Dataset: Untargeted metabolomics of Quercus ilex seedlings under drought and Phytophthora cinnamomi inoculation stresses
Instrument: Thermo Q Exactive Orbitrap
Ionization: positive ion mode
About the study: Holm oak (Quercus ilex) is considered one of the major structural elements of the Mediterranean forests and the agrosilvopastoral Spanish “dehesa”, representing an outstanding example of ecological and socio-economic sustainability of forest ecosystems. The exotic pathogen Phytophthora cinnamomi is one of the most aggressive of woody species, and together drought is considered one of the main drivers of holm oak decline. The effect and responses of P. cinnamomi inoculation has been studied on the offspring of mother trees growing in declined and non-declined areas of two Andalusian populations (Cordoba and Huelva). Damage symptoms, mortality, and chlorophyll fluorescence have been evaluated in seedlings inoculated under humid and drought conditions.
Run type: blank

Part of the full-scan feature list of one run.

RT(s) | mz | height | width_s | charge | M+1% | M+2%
730 | 187.057 | 3.5e5 | 4 | - | - | -
730 | 114.040 | 3.3e5 | 4 | - | - | -
731 | 193.008 | 3.8e5 | 4 | - | - | -
731 | 221.937 | 3.7e5 | 5 | - | - | -
731 | 346.910 | 3.6e5 | 5 | - | - | -
731 | 201.102 | 9.5e5 | 4 | - | - | -
731 | 133.030 | 9.1e5 | 6 | - | - | -
731 | 241.029 | 6.4e5 | 27 | - | - | -
731 | 140.961 | 3.8e5 | 2 | - | - | -
731 | 571.432 | 7.8e5 | 2 | - | - | -
731 | 302.936 | 4.9e5 | 13 | - | - | -
731 | 231.964 | 3.7e5 | 1 | - | - | -
731 | 124.937 | 3.6e5 | 2 | - | - | -
732 | 164.991 | 4.2e5 | 4 | - | - | -
732 | 104.107 | 4.0e5 | 4 | - | - | -
732 | 237.074 | 3.8e5 | 2 | - | - | -
732 | 318.118 | 3.7e5 | 3 | - | - | -
732 | 201.100 | 9.7e5 | 8 | - | - | -
732 | 118.982 | 8.3e5 | 3 | - | - | -
732 | 292.924 | 5.4e5 | 34 | - | - | -
732 | 201.122 | 4.8e5 | 19 | - | - | -
732 | 555.510 | 4.8e5 | 5 | - | - | -
732 | 353.266 | 4.4e5 | 8 | - | - | -
732 | 267.156 | 3.5e5 | 3 | - | - | -
732 | 133.041 | 3.2e5 | 3 | - | - | -
732 | 259.094 | 4.5e5 | 97 | - | - | -
732 | 227.969 | 3.8e5 | 8 | - | - | -
732 | 187.044 | 3.8e5 | 2 | - | - | -
733 | 235.010 | 4.9e5 | 17 | - | - | -
733 | 349.183 | 4.6e5 | 27 | - | - | -
733 | 127.073 | 4.3e5 | 15 | - | - | -
733 | 153.948 | 4.0e5 | 3 | - | - | -
733 | 253.177 | 3.8e5 | 6 | - | - | -
733 | 104.010 | 3.7e5 | 3 | - | - | -
733 | 340.931 | 4.2e5 | 2 | - | - | -
733 | 87.960 | 4.0e5 | 5 | - | - | -
733 | 157.047 | 6.8e5 | 110 | - | - | -
733 | 219.174 | 4.3e5 | 3 | - | - | -
733 | 335.255 | 4.2e5 | 4 | - | - | -
734 | 139.988 | 3.4e5 | 4 | - | - | -
734 | 116.990 | 1.2e6 | 5 | - | - | -
734 | 193.083 | 6.2e5 | 89 | - | - | -
734 | 76.047 | 4.5e5 | 17 | - | - | -
734 | 136.969 | 3.8e5 | 2 | - | - | -
734 | 159.015 | 1.1e6 | 8 | - | - | -
734 | 239.125 | 7.5e5 | 109 | - | - | -
734 | 123.099 | 4.5e5 | 8 | - | - | -
734 | 498.399 | 3.7e5 | 2 | - | - | -
735 | 498.849 | 5.0e5 | 20 | - | - | -
735 | 928.694 | 4.4e5 | 12 | - | - | -
735 | 133.029 | 9.3e5 | 19 | - | - | -
735 | 109.076 | 5.7e5 | 63 | - | - | -
735 | 215.948 | 4.8e5 | 34 | - | - | -
735 | 285.167 | 3.6e5 | 3 | - | - | -
735 | 122.081 | 3.6e5 | 3 | - | - | -
735 | 98.961 | 3.0e5 | 3 | - | - | -
735 | 143.068 | 4.7e5 | 6 | - | - | -
735 | 231.011 | 3.9e5 | 2 | - | - | -
735 | 324.877 | 3.9e5 | 5 | - | - | -
736 | 249.109 | 8.1e5 | 106 | - | - | -
736 | 353.245 | 4.6e5 | 9 | - | - | -
736 | 227.088 | 4.5e5 | 8 | - | - | -
736 | 202.946 | 4.2e5 | 6 | - | - | -
736 | 231.963 | 3.9e5 | 2 | - | - | -
736 | 293.934 | 3.8e5 | 4 | - | - | -
736 | 492.832 | 3.5e5 | 3 | - | - | -
736 | 312.888 | 5.6e5 | 46 | - | - | -
736 | 330.941 | 4.8e5 | 5 | - | - | -
736 | 403.190 | 4.3e5 | 7 | - | - | -
736 | 184.102 | 3.8e5 | 5 | - | - | -
736 | 130.055 | 3.6e5 | 3 | - | - | -
736 | 131.162 | 4.4e5 | 5 | - | - | -
736 | 116.990 | 1.1e6 | 3 | - | - | -
736 | 133.040 | 8.0e5 | 11 | - | - | -
736 | 316.211 | 5.2e5 | 15 | - | - | -
736 | 262.992 | 4.6e5 | 4 | - | - | -
736 | 193.008 | 4.5e5 | 3 | - | - | -
736 | 302.963 | 4.5e5 | 8 | - | - | -
736 | 237.074 | 3.6e5 | 3 | - | - | -
736 | 508.856 | 3.6e5 | 4 | - | - | -
737 | 255.120 | 5.2e5 | 27 | - | - | -
737 | 217.032 | 5.0e5 | 12 | - | - | -
737 | 177.957 | 3.4e5 | 3 | - | - | -
737 | 492.883 | 1.4e6 | 116 | - | - | -
737 | 85.963 | 4.6e5 | 4 | - | - | -
737 | 251.125 | 3.5e5 | 4 | - | - | -
737 | 502.839 | 4.0e5 | 4 | - | - | -
737 | 221.938 | 3.7e5 | 7 | - | - | -
737 | 128.068 | 3.5e5 | 4 | - | - | -
737 | 154.955 | 3.4e5 | 3 | - | - | -
738 | 239.088 | 6.4e5 | 133 | - | - | -
738 | 155.001 | 5.1e5 | 20 | - | - | -
738 | 150.127 | 4.6e5 | 22 | - | - | -
738 | 318.118 | 4.4e5 | 4 | - | - | -
738 | 136.969 | 3.6e5 | 2 | - | - | -
738 | 306.871 | 3.4e5 | 2 | - | - | -
738 | 133.030 | 8.6e5 | 2 | - | - | -
738 | 254.899 | 4.9e5 | 14 | - | - | -
738 | 241.141 | 4.9e5 | 31 | - | - | -
738 | 310.860 | 4.7e5 | 2 | - | - | -
